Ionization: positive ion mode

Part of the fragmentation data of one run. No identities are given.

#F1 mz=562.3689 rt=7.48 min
85.0999 (1), 89.0586 (5), 117.0902 (1), 133.0855 (5), 144.0780 (2), 166.0897 (3), 177.1126 (3), 188.1041 (2), 210.1173 (2), 221.1387 (1), 232.1307 (2), 254.1417 (2), 276.1569 (2), 298.1721 (1), 300.2328 (1), 313.3126 (1), 322.2419 (1), 333.1900 (1), 377.2147 (1), 439.2538 (4), 439.7548 (1), 551.3777 (8), 551.8789 (6), 552.3824 (2), 559.3605 (1), 559.8910 (9), 560.3929 (9), 562.3689 (100)

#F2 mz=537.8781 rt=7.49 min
89.0580 (81), 133.0859 (80), 144.0772 (13), 155.1001 (17), 166.0907 (28), 177.1132 (61), 188.1041 (38), 199.1257 (14), 210.1177 (46), 221.1392 (31), 232.1292 (22), 254.1431 (36), 276.1557 (21), 298.1702 (14), 300.2308 (12), 313.3103 (14), 322.2427 (24), 344.2586 (14), 377.2144 (18), 414.7621 (12), 417.2407 (63), 417.7421 (32), 526.8895 (18), 527.3856 (14), 529.3647 (100), 529.8687 (70), 530.3679 (20), 537.8794 (89)

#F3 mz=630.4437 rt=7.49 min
81.0296 (21), 87.0427 (17), 99.0811 (12), 101.0949 (21), 115.0752 (13), 117.0904 (76), 157.1023 (23), 175.1322 (45), 186.1245 (100), 204.1532 (13), 215.1451 (67), 233.1754 (40), 244.1664 (36), 255.1571 (12), 273.1893 (38), 291.2162 (29), 302.2072 (20), 313.1988 (13), 331.2110 (11), 389.2491 (30), 447.2920 (52), 505.3349 (33), 506.3372 (15), 563.3746 (36), 564.3781 (13), 621.4233 (13), 622.4232 (13), 628.4114 (17)

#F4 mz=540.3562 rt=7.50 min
85.0998 (1), 89.0584 (4), 133.0856 (5), 144.0779 (2), 166.0908 (3), 177.1129 (3), 188.1036 (3), 210.1168 (4), 221.1372 (1), 232.1299 (3), 254.1431 (2), 276.1566 (2), 322.2413 (1), 333.1923 (1), 344.2541 (1), 366.2718 (1), 417.2405 (4), 417.7437 (1), 418.2440 (1), 421.2427 (1), 525.2911 (1), 529.3664 (7), 529.8666 (5), 530.3673 (1), 537.3464 (2), 537.8785 (5), 538.3795 (5), 540.3564 (100)

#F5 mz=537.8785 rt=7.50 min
87.0427 (10), 89.0584 (80), 90.0620 (10), 133.0855 (65), 144.0778 (25), 166.0900 (17), 177.1106 (54), 188.1030 (42), 210.1159 (32), 221.1373 (18), 232.1303 (33), 254.1435 (33), 265.1683 (16), 276.1531 (13), 313.3112 (10), 344.2533 (15), 377.2128 (14), 388.2781 (13), 406.2510 (10), 417.2393 (58), 417.7452 (20), 525.2894 (15), 526.8821 (15), 527.3860 (14), 529.3640 (100), 529.8674 (87), 530.3671 (25), 537.8770 (100)

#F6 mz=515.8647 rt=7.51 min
85.0981 (16), 89.0583 (100), 117.0903 (12), 133.0848 (75), 144.0766 (22), 155.0995 (14), 166.0894 (41), 177.1123 (41), 188.1030 (56), 210.1179 (42), 232.1289 (44), 254.1443 (31), 265.1628 (13), 276.1580 (11), 298.1703 (16), 344.2524 (15), 357.3354 (10), 377.2090 (15), 384.2365 (12), 392.7467 (14), 395.2273 (76), 395.7281 (26), 396.2304 (17), 504.8754 (16), 507.3494 (67), 507.8563 (67), 508.3597 (20), 515.8667 (35)

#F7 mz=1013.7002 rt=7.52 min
89.0597 (1), 133.0845 (1), 1008.7441 (1), 1009.7524 (6), 1010.7559 (2), 1011.7527 (1), 1013.7012 (100)

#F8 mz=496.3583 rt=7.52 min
83.0834 (8), 85.0994 (7), 89.0584 (100), 102.0664 (11), 117.0897 (11), 124.0789 (12), 133.0859 (80), 144.0777 (13), 155.0998 (28), 166.0914 (36), 177.1129 (78), 188.1039 (18), 199.1263 (29), 210.1164 (15), 221.1381 (14), 232.1274 (8), 243.1514 (9), 254.1414 (12), 322.2361 (8), 373.2141 (31), 373.7139 (8), 384.2370 (9), 481.2628 (7), 485.3401 (30), 485.8427 (12), 493.3235 (26), 493.8215 (15), 494.3346 (8)

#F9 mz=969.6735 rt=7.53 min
89.0579 (1), 133.0863 (1), 965.7217 (6), 966.7206 (2), 967.7310 (1), 969.6728 (100)

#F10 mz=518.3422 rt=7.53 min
85.1000 (1), 89.0574 (9), 97.0983 (1), 127.1460 (1), 133.0838 (4), 135.1012 (1), 138.0340 (1), 144.0774 (3), 166.0915 (4), 177.1112 (5), 188.1041 (3), 210.1185 (3), 232.1296 (2), 254.1458 (3), 313.2771 (2), 322.7431 (1), 333.1831 (1), 344.2540 (2), 344.7603 (1), 395.2272 (5), 395.7276 (5), 481.2602 (1), 507.3530 (7), 507.8531 (6), 515.3404 (2), 515.8669 (5), 516.3636 (4), 518.3425 (100)

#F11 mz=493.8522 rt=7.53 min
85.0991 (29), 89.0586 (100), 99.1152 (16), 102.0672 (15), 133.0863 (79), 144.0780 (42), 155.0977 (28), 166.0906 (33), 177.1120 (42), 188.1054 (46), 210.1162 (47), 221.1348 (24), 232.1301 (42), 243.1553 (16), 254.1415 (26), 276.1581 (12), 322.2421 (14), 322.7461 (12), 333.1982 (18), 351.1912 (14), 362.2207 (24), 373.2146 (78), 373.7193 (22), 481.2631 (14), 485.3377 (94), 485.8415 (52), 486.3400 (13), 491.3511 (15)

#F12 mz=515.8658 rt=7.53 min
85.0988 (20), 89.0581 (100), 133.0859 (64), 144.0746 (16), 166.0880 (25), 177.1119 (36), 188.1040 (34), 199.1250 (15), 202.0952 (22), 210.1165 (49), 221.1384 (23), 232.1259 (19), 245.1413 (15), 254.1422 (42), 276.1516 (26), 313.2830 (14), 333.1889 (15), 385.2417 (13), 395.2315 (63), 395.7233 (25), 419.2213 (22), 421.2248 (15), 483.3729 (14), 505.3687 (24), 507.3509 (68), 507.8566 (45), 513.3420 (19), 515.8597 (36)

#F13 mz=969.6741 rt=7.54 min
89.0587 (1), 133.0846 (1), 523.3574 (1), 965.7222 (7), 966.7237 (3), 967.7316 (1), 969.6733 (100)

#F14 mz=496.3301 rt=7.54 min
85.0972 (1), 87.0398 (1), 89.0586 (8), 97.1010 (1), 117.0867 (1), 133.0865 (6), 144.0738 (2), 153.0917 (1), 155.0956 (1), 166.0907 (5), 177.1115 (3), 188.1030 (5), 210.1167 (3), 221.1390 (2), 232.1297 (4), 249.0395 (1), 254.1364 (2), 300.2287 (2), 333.1897 (1), 373.2124 (6), 373.7089 (2), 481.2650 (1), 485.3373 (4), 485.8348 (2), 493.3238 (7), 493.8360 (2), 494.3414 (2), 496.3300 (100)

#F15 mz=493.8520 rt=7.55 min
85.0993 (25), 89.0586 (91), 117.0880 (19), 133.0868 (52), 144.0760 (36), 155.1023 (15), 166.0912 (58), 177.1134 (43), 188.1031 (59), 232.1323 (32), 254.1409 (50), 300.2283 (25), 344.2513 (18), 363.7316 (20), 373.2129 (72), 373.7158 (25), 377.2164 (14), 399.2729 (19), 413.2897 (15), 445.3376 (15), 477.3295 (15), 481.2611 (19), 485.3441 (100), 485.8387 (32), 490.7767 (20), 491.3150 (19), 491.3597 (23), 493.8580 (24)

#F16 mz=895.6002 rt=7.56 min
89.0592 (2), 103.0399 (1), 161.1332 (1), 184.0747 (1), 189.1101 (1), 217.1993 (1), 221.1618 (1), 247.0314 (1), 325.2816 (1), 337.1859 (1), 355.2009 (1), 425.3418 (1), 507.3333 (1), 521.3403 (1), 523.3510 (1), 567.3344 (1), 808.5186 (1), 837.5967 (7), 838.5967 (4), 839.6020 (1), 891.5850 (2), 891.6429 (5), 892.5731 (1), 892.6314 (2), 893.5638 (1), 893.6141 (1), 893.6625 (1), 895.6001 (100)

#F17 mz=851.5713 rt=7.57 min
87.0442 (1), 103.0373 (1), 117.0872 (1), 565.2968 (1), 708.4370 (1), 708.9379 (1), 793.5674 (8), 794.5704 (4), 795.5723 (2), 796.5698 (1), 816.5846 (1), 847.6210 (3), 848.4981 (1), 848.5467 (1), 848.6199 (2), 848.6842 (1), 848.7567 (1), 849.6162 (2), 851.5734 (100)

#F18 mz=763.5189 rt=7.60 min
87.0426 (1), 117.0922 (1), 157.1234 (1), 175.1337 (1), 705.5153 (8), 706.5198 (2), 707.5197 (1), 759.4741 (1), 759.5746 (1), 760.4738 (1), 760.5261 (1), 760.5747 (1), 761.4876 (1), 761.5414 (1), 763.5190 (100)

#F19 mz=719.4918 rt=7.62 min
89.0590 (1), 117.0877 (1), 233.1728 (1), 661.4860 (11), 662.4882 (4), 663.4927 (1), 715.4447 (1), 715.5452 (1), 715.9674 (1), 716.5477 (1), 717.5005 (1), 719.4912 (100)

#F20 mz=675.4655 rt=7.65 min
117.0907 (1), 173.0743 (1), 175.1364 (1), 182.0759 (1), 202.0864 (1), 233.1759 (1), 260.1338 (1), 289.1596 (1), 305.1066 (1), 318.1746 (1), 347.1919 (1), 617.4612 (12), 618.4691 (2), 619.4616 (1), 671.4644 (3), 671.9598 (8), 672.3499 (1), 672.4776 (2), 672.9523 (1), 673.4421 (1), 673.5081 (1), 675.4664 (100)

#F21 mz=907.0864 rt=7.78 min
85.1001 (1), 89.0593 (3), 133.0865 (2), 144.0773 (2), 177.1113 (2), 188.1070 (1), 445.3664 (1), 895.6003 (2), 896.0966 (2), 903.1204 (1), 903.6162 (1), 904.1075 (30), 904.6071 (29), 905.1102 (22), 907.0866 (100)

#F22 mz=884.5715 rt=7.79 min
89.0584 (3), 133.0850 (4), 144.0772 (1), 177.1112 (2), 873.5812 (1), 874.0842 (1), 880.6143 (3), 881.1131 (1), 881.6168 (1), 882.0933 (30), 882.5947 (34), 884.5701 (100)

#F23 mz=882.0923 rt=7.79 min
89.0577 (7), 133.0860 (9), 166.0899 (4), 177.1145 (6), 178.1189 (2), 221.1390 (3), 243.1547 (2), 377.2126 (3), 419.2253 (2), 421.2426 (2), 441.3598 (7), 442.3571 (5), 851.5585 (2), 852.0641 (3), 871.6038 (3), 873.5826 (5), 874.0787 (4), 874.5865 (2), 877.4933 (3), 878.5071 (2), 879.0148 (2), 879.6104 (26), 880.1171 (27), 882.0937 (100)

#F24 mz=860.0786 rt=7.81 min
85.0980 (3), 89.0576 (10), 117.0904 (3), 133.0853 (14), 144.0772 (5), 166.0911 (3), 177.1118 (9), 188.1057 (2), 210.1181 (2), 221.1364 (3), 309.1905 (2), 333.1868 (3), 377.2122 (3), 397.3312 (2), 419.2207 (2), 463.2502 (3), 507.2733 (2), 829.5505 (3), 830.0647 (3), 834.5042 (2), 851.5686 (2), 852.0634 (8), 852.5693 (4), 856.5115 (3), 857.5976 (29), 858.1030 (24), 860.0754 (100)

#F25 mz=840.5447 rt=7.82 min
89.0579 (3), 133.0849 (3), 177.1113 (1), 221.1399 (1), 829.5552 (2), 830.0590 (1), 836.5878 (2), 837.5743 (1), 838.0639 (31), 838.5668 (37), 840.5433 (100)

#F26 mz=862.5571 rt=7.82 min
89.0606 (2), 117.0899 (1), 133.0870 (2), 144.0783 (2), 166.0877 (1), 177.1108 (2), 188.1059 (1), 221.1391 (1), 333.1881 (1), 377.2179 (1), 397.3333 (2), 829.5541 (1), 830.0468 (1), 851.5632 (2), 852.5671 (1), 858.6068 (2), 859.5610 (1), 860.0786 (32), 860.5801 (32), 862.5565 (100)

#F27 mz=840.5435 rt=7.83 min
89.0584 (4), 133.0854 (3), 177.1115 (2), 188.1044 (1), 397.3293 (1), 830.0533 (2), 830.5604 (1), 836.5823 (4), 837.5862 (2), 838.0656 (28), 838.5674 (34), 840.5436 (100)

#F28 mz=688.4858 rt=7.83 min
81.0297 (24), 99.0788 (26), 101.0954 (17), 115.0741 (19), 117.0897 (69), 157.1033 (27), 157.1273 (11), 175.1325 (52), 186.1243 (100), 206.1394 (12), 215.1452 (67), 233.1746 (38), 244.1659 (59), 273.1876 (60), 291.2189 (16), 302.2076 (31), 313.1988 (17), 331.2105 (21), 389.2501 (47), 447.2924 (57), 448.3011 (14), 503.3138 (12), 505.3339 (39), 506.3396 (13), 563.3748 (39), 564.3764 (14), 621.4205 (36), 679.4603 (34)

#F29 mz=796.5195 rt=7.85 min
89.0586 (3), 117.0895 (1), 133.0845 (4), 177.1119 (3), 221.1370 (1), 265.1623 (1), 785.5317 (2), 786.0280 (2), 792.5657 (2), 793.0650 (1), 793.5553 (1), 794.0381 (29), 794.5400 (38), 796.5172 (100)

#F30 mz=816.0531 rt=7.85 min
85.0994 (3), 89.0576 (14), 117.0904 (6), 133.0855 (14), 144.0783 (6), 166.0876 (3), 177.1116 (7), 184.0737 (37), 265.1660 (2), 311.2939 (4), 333.1897 (4), 377.2152 (3), 421.2428 (3), 459.3154 (3), 805.0622 (4), 805.5660 (4), 807.5388 (5), 808.0323 (6), 808.5508 (3), 812.9949 (3), 813.4871 (3), 813.5717 (21), 813.6827 (8), 814.0760 (23), 816.0520 (100)

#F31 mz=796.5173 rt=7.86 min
89.0583 (2), 133.0853 (3), 177.1129 (2), 221.1405 (1), 785.5240 (3), 786.0273 (2), 786.5272 (2), 792.5571 (2), 793.0626 (2), 793.5536 (2), 794.0386 (39), 794.5395 (46), 796.5174 (100)

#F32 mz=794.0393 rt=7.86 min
87.0430 (3), 89.0583 (12), 117.0921 (5), 133.0854 (13), 144.0788 (3), 166.0896 (3), 175.1316 (4), 177.1121 (6), 221.1390 (4), 333.1869 (4), 341.3440 (3), 377.2139 (4), 421.2409 (3), 459.3217 (4), 460.3263 (4), 783.0490 (4), 783.5486 (4), 785.5257 (8), 786.0293 (7), 786.5331 (4), 790.9778 (3), 791.5585 (48), 792.0639 (24), 794.0387 (100)

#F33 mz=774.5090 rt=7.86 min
89.0582 (4), 133.0855 (4), 177.1126 (3), 221.1399 (2), 763.5146 (3), 764.0150 (2), 764.5150 (1), 772.0253 (33), 772.5264 (44), 774.5033 (100)

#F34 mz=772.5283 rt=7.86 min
87.0425 (2), 89.0577 (12), 102.0668 (2), 117.0899 (6), 124.0796 (2), 133.0851 (16), 144.0771 (4), 166.0911 (2), 175.1323 (2), 177.1127 (9), 199.1253 (2), 221.1398 (5), 233.1752 (3), 243.1521 (3), 265.1653 (2), 311.2943 (2), 333.1917 (3), 377.2128 (3), 421.2400 (3), 761.0421 (2), 763.5150 (7), 764.0125 (5), 769.5501 (14), 770.0501 (19), 770.5471 (11), 772.5255 (100)

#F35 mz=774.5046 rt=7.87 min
89.0583 (2), 133.0856 (3), 177.1119 (2), 763.5147 (3), 764.0148 (3), 770.5486 (2), 772.0267 (39), 772.5269 (46), 774.5038 (100)

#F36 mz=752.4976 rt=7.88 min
89.0580 (5), 117.0904 (3), 133.0860 (6), 144.0772 (2), 166.0889 (1), 175.1307 (1), 177.1126 (3), 221.1391 (2), 233.1744 (1), 741.4987 (2), 742.0005 (3), 742.4977 (1), 748.5330 (2), 749.5294 (1), 750.0122 (26), 750.5143 (32), 752.4901 (100)

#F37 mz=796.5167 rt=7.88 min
89.0592 (4), 117.0914 (2), 133.0852 (4), 177.1133 (2), 763.5133 (3), 764.5154 (2), 785.5289 (3), 786.5344 (2), 792.5590 (6), 793.0651 (2), 793.5611 (4), 794.0372 (36), 794.5386 (58), 796.5178 (100)

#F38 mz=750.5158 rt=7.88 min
87.0423 (5), 89.0584 (18), 117.0903 (5), 133.0848 (19), 144.0768 (4), 166.0903 (3), 175.1330 (4), 177.1116 (11), 199.1265 (3), 204.1556 (3), 221.1376 (8), 233.1754 (4), 243.1520 (6), 265.1684 (5), 291.2171 (2), 333.1877 (3), 341.3406 (3), 377.2177 (3), 421.2414 (3), 739.0169 (3), 739.5281 (4), 741.4985 (10), 742.0007 (8), 742.5016 (4), 747.5289 (27), 748.0382 (19), 748.5305 (17), 750.5129 (100)

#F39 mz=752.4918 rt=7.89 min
89.0581 (2), 117.0904 (1), 133.0857 (2), 175.1329 (1), 177.1122 (2), 221.1394 (2), 265.1647 (1), 741.4995 (3), 742.0006 (3), 750.0123 (36), 750.5130 (37), 752.4904 (100)

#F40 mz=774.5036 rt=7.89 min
89.0587 (3), 117.0899 (2), 133.0861 (2), 144.0781 (2), 177.1126 (2), 741.4946 (2), 742.0046 (2), 763.5156 (2), 770.5475 (2), 771.5110 (2), 772.0255 (31), 772.5262 (50), 774.5036 (100)

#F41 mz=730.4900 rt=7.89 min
85.1005 (3), 87.0427 (3), 89.0579 (18), 117.0902 (7), 133.0851 (19), 137.1056 (5), 144.0764 (3), 166.0912 (3), 175.1315 (5), 177.1132 (15), 199.1248 (7), 221.1395 (9), 233.1746 (4), 243.1501 (8), 265.1671 (7), 341.3457 (5), 377.2159 (4), 385.3694 (4), 421.2371 (4), 719.4849 (12), 719.9872 (9), 720.4929 (5), 727.9995 (100), 728.4998 (82)

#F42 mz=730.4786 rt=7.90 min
89.0578 (3), 117.0906 (2), 133.0856 (4), 144.0775 (1), 166.1282 (1), 175.1326 (1), 177.1118 (3), 204.1545 (1), 221.1384 (1), 233.1762 (1), 265.1641 (1), 719.4864 (3), 719.9869 (2), 720.4877 (1), 727.9998 (25), 728.5015 (22), 730.4774 (100)

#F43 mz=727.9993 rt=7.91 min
87.0421 (2), 89.0584 (13), 108.0851 (2), 117.0904 (9), 133.0858 (17), 144.0769 (3), 161.1184 (3), 175.1330 (5), 177.1114 (10), 199.1271 (3), 221.1394 (6), 233.1759 (4), 265.1663 (3), 333.1910 (3), 421.2362 (3), 701.3916 (3), 717.0062 (4), 717.5064 (6), 718.0123 (2), 719.4879 (11), 719.9864 (11), 720.4907 (5), 725.5204 (15), 726.0223 (14), 727.9988 (100)

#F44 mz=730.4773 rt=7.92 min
89.0583 (2), 117.0889 (1), 133.0856 (3), 175.1328 (2), 177.1131 (2), 204.1552 (1), 233.1753 (1), 719.4874 (4), 719.9872 (3), 720.4890 (2), 727.9999 (35), 728.5010 (31), 730.4774 (100)

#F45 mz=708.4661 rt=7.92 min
89.0585 (4), 117.0901 (2), 133.0851 (4), 177.1126 (3), 199.1251 (1), 221.1384 (1), 254.1423 (1), 265.1641 (1), 341.3413 (1), 697.4730 (4), 697.9755 (3), 698.4801 (1), 705.9863 (26), 706.4875 (18), 708.4638 (100)

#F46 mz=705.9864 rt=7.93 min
87.0416 (3), 89.0582 (9), 117.0916 (5), 133.0854 (12), 144.0768 (5), 166.0923 (3), 166.1281 (3), 175.1331 (3), 177.1117 (9), 204.1543 (3), 221.1373 (4), 232.1319 (3), 265.1632 (2), 377.2127 (3), 421.2373 (2), 571.3317 (2), 675.4633 (3), 694.9985 (3), 695.4997 (4), 697.4738 (17), 697.9761 (12), 698.4756 (7), 698.9869 (2), 703.5078 (18), 704.0109 (11), 705.9859 (100)

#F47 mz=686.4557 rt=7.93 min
87.0424 (1), 89.0582 (4), 117.0895 (1), 133.0856 (5), 144.0770 (1), 155.0999 (1), 177.1127 (4), 199.1256 (1), 210.1179 (1), 221.1396 (2), 232.1300 (1), 243.1528 (1), 265.1638 (1), 341.3414 (1), 377.2137 (1), 385.3631 (1), 549.3196 (1), 675.4603 (5), 675.9626 (3), 676.4650 (1), 683.9736 (24), 684.4736 (17), 686.4512 (100)

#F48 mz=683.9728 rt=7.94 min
87.0419 (3), 89.0582 (21), 133.0859 (20), 144.0775 (4), 155.0980 (3), 166.0896 (4), 177.1121 (17), 199.1258 (5), 221.1388 (11), 243.1509 (7), 254.1411 (4), 265.1646 (3), 333.1893 (4), 341.3418 (3), 358.2708 (3), 377.2150 (3), 380.2867 (3), 421.2399 (3), 672.9825 (6), 673.4822 (4), 675.4612 (17), 675.9618 (14), 676.4658 (9), 681.4919 (11), 681.9983 (11), 683.9730 (100)

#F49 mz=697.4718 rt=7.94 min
89.0582 (89), 117.0916 (15), 133.0854 (100), 144.0780 (19), 166.0896 (21), 177.1115 (49), 188.1007 (18), 210.1171 (26), 221.1398 (15), 232.1299 (40), 254.1424 (28), 276.1555 (27), 298.1707 (21), 336.2574 (30), 341.3412 (17), 358.2751 (19), 358.7753 (23), 377.2136 (17), 380.2877 (15), 385.3685 (15), 571.3309 (15), 571.8319 (17), 693.4471 (21), 693.9401 (76), 694.4425 (67), 694.9395 (59), 695.4468 (46), 697.4743 (38)

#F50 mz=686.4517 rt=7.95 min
89.0587 (3), 133.0854 (3), 177.1125 (3), 188.1052 (1), 210.1185 (1), 221.1392 (2), 254.1412 (1), 276.1573 (1), 675.4588 (5), 675.9619 (4), 676.4650 (2), 683.9731 (29), 684.4743 (23), 686.4509 (100)

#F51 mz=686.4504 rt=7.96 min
89.0577 (3), 117.0905 (1), 133.0856 (3), 166.0909 (1), 177.1127 (3), 210.1173 (1), 221.1396 (1), 232.1351 (1), 243.1534 (1), 254.1441 (1), 276.1556 (1), 377.2167 (1), 653.4490 (1), 653.9476 (1), 675.4600 (4), 675.9638 (3), 676.4621 (1), 683.9731 (23), 684.4716 (18), 686.4506 (100)
